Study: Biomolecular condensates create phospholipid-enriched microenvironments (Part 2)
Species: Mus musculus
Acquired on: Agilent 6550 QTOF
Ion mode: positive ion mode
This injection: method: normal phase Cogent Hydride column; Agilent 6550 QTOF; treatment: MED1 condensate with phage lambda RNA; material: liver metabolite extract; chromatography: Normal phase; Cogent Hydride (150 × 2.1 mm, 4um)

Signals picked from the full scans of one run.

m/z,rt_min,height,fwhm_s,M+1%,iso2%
137.1,1.14,2.1e4,15,-,-
256.2,1.14,2.1e4,9,-,-
242.2,1.14,1.9e4,42,-,-
348.2,1.14,1.4e4,12,-,-
454.4,1.14,1.1e4,8,-,-
373.3,1.14,1.1e4,22,-,-
138.1,1.14,1.1e4,16,-,-
387.3,1.14,9.5e3,12,-,-
254.2,1.14,9.2e3,10,-,-
249.2,1.14,9.0e3,9,-,-
496.5,1.14,8.9e3,11,-,-
259.2,1.16,3.2e4,41,-,-
183.1,1.16,3.1e4,41,-,-
244.2,1.16,3.0e4,40,-,-
183.1,1.16,1.6e4,43,-,-
186.1,1.16,9.6e3,14,-,-
403.3,1.16,9.6e3,33,-,-
244.2,1.16,9.2e3,12,-,-
382.4,1.16,7.6e3,10,-,-
287.2,1.17,3.4e4,42,29,-
232.2,1.17,2.7e4,41,-,-
351.2,1.17,2.4e4,42,-,-
430.4,1.17,2.3e4,43,-,-
281.2,1.17,2.2e4,25,-,-
260.2,1.17,1.6e4,42,-,-
362.3,1.17,1.5e4,41,-,-
334.2,1.17,1.5e4,26,-,-
218.1,1.17,1.4e4,42,-,-
326.3,1.17,1.4e4,38,-,-
169.1,1.17,1.3e4,43,-,-
163.1,1.17,1.1e4,42,-,-
437.4,1.17,1.1e4,51,-,-
187.1,1.17,1.0e4,9,-,-
389.3,1.17,9.9e3,36,-,-
484.4,1.17,9.5e3,31,-,-
235.2,1.17,9.4e3,12,-,-
240.2,1.17,9.3e3,17,-,-
238.2,1.17,7.1e3,7,-,-
356.3,1.19,3.4e4,43,-,-
384.0,1.19,3.2e4,13,-,-
